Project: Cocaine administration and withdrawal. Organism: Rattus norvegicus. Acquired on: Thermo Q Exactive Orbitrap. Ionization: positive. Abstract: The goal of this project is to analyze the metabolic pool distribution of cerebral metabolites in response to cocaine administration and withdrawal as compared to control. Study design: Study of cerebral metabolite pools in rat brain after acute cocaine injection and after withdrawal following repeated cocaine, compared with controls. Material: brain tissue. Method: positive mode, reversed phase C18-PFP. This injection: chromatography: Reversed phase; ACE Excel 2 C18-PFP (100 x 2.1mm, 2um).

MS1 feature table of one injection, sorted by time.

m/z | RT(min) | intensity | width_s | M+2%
847.0 | 4.22 | 7.3e4 | 3 | -
954.1 | 4.22 | 7.0e4 | 3 | -
937.1 | 4.22 | 6.5e4 | 3 | -
886.9 | 4.22 | 5.5e4 | 4 | -
873.1 | 4.22 | 5.2e4 | 3 | -
330.2 | 4.22 | 4.8e4 | 2 | -
869.3 | 4.22 | 4.0e4 | 4 | -
285.3 | 4.22 | 3.5e4 | 4 | -
860.8 | 4.22 | 3.4e4 | 3 | -
998.7 | 4.22 | 3.1e4 | 3 | -
940.1 | 4.23 | 1.3e5 | 4 | -
731.6 | 4.23 | 9.8e4 | 2 | -
204.2 | 4.23 | 9.1e4 | 22 | -
953.0 | 4.23 | 6.7e4 | 3 | -
950.7 | 4.23 | 6.6e4 | 4 | -
494.4 | 4.23 | 6.1e4 | 3 | -
364.3 | 4.23 | 6.0e4 | 2 | -
294.3 | 4.23 | 4.9e4 | 3 | -
883.1 | 4.23 | 4.5e4 | 5 | -
495.5 | 4.23 | 4.4e4 | 3 | -
944.7 | 4.23 | 4.2e4 | 3 | -
391.1 | 4.23 | 3.4e4 | 2 | -
938.0 | 4.23 | 1.3e5 | 2 | -
950.1 | 4.23 | 7.7e4 | 5 | -
947.1 | 4.23 | 6.7e4 | 4 | -
489.1 | 4.23 | 5.8e4 | 3 | -
488.0 | 4.23 | 5.4e4 | 2 | -
476.6 | 4.23 | 5.0e4 | 2 | -
961.4 | 4.23 | 4.0e4 | 5 | -
952.2 | 4.23 | 3.9e4 | 6 | -
884.6 | 4.23 | 3.3e4 | 2 | -
999.5 | 4.24 | 1.4e5 | 2 | -
846.0 | 4.24 | 7.6e4 | 2 | -
867.7 | 4.25 | 3.5e4 | 5 | -
502.7 | 4.25 | 7.8e4 | 2 | -
510.2 | 4.25 | 5.9e4 | 2 | -
491.4 | 4.25 | 5.1e4 | 2 | -
753.4 | 4.25 | 4.5e4 | 2 | -
220.1 | 4.26 | 5.3e4 | 4 | -
503.6 | 4.26 | 4.3e4 | 4 | -
868.1 | 4.26 | 3.9e4 | 2 | -
506.3 | 4.27 | 6.1e4 | 3 | -
511.7 | 4.27 | 5.8e4 | 3 | -
518.5 | 4.27 | 4.8e4 | 4 | -
764.7 | 4.27 | 4.3e4 | 2 | -
789.6 | 4.27 | 3.1e4 | 2 | -
995.3 | 4.28 | 8.1e4 | 4 | -
517.4 | 4.28 | 7.4e4 | 2 | -
891.3 | 4.28 | 6.5e4 | 2 | -
920.4 | 4.28 | 4.7e4 | 4 | -
518.7 | 4.28 | 4.7e4 | 4 | -
525.0 | 4.28 | 4.1e4 | 4 | -
976.1 | 4.28 | 4.1e4 | 3 | -
971.4 | 4.29 | 1.3e5 | 3 | -
986.1 | 4.29 | 1.3e5 | 3 | -
987.7 | 4.29 | 1.1e5 | 2 | -
307.2 | 4.29 | 1.1e5 | 2 | -
981.2 | 4.29 | 1.0e5 | 2 | -
178.0 | 4.29 | 9.5e4 | 2 | -
993.3 | 4.29 | 8.6e4 | 2 | -
990.5 | 4.29 | 6.9e4 | 2 | -
995.9 | 4.29 | 5.4e4 | 3 | -
989.6 | 4.29 | 4.5e4 | 2 | -
324.1 | 4.29 | 4.1e4 | 3 | -
329.3 | 4.29 | 3.4e4 | 4 | -
996.7 | 4.30 | 8.3e4 | 3 | -
539.6 | 4.30 | 6.9e4 | 2 | -
992.5 | 4.30 | 6.6e4 | 2 | -
520.9 | 4.30 | 5.5e4 | 2 | -
526.5 | 4.30 | 4.6e4 | 3 | -
798.1 | 4.30 | 4.2e4 | 1 | -
994.8 | 4.30 | 3.7e4 | 4 | -
532.1 | 4.31 | 6.8e4 | 2 | -
553.2 | 4.31 | 9.3e4 | 4 | -
960.8 | 4.31 | 4.5e4 | 1 | -
394.3 | 4.32 | 1.3e5 | 2 | 9
546.9 | 4.32 | 7.4e4 | 2 | -
554.1 | 4.32 | 6.7e4 | 2 | -
547.8 | 4.32 | 6.6e4 | 2 | -
541.1 | 4.32 | 6.5e4 | 2 | -
819.7 | 4.32 | 3.4e4 | 4 | -
550.1 | 4.33 | 5.2e4 | 2 | -
380.3 | 4.33 | 4.2e4 | 2 | -
567.5 | 4.34 | 1.4e5 | 3 | -
561.4 | 4.34 | 6.9e4 | 2 | -
562.5 | 4.34 | 6.2e4 | 2 | -
555.9 | 4.34 | 5.6e4 | 2 | -
967.6 | 4.34 | 5.1e4 | 2 | -
954.6 | 4.34 | 5.1e4 | 3 | -
953.6 | 4.34 | 4.0e4 | 6 | -
851.0 | 4.34 | 3.6e4 | 2 | -
959.2 | 4.35 | 6.1e4 | 3 | -
969.7 | 4.35 | 3.2e4 | 4 | -
865.6 | 4.35 | 1.1e5 | 2 | -
95.6 | 4.35 | 6.8e4 | 8 | -
959.9 | 4.35 | 5.7e4 | 2 | -
583.4 | 4.35 | 4.6e4 | 2 | -
938.3 | 4.35 | 4.5e4 | 2 | -
957.7 | 4.35 | 4.4e4 | 5 | -
964.6 | 4.35 | 3.3e4 | 2 | -
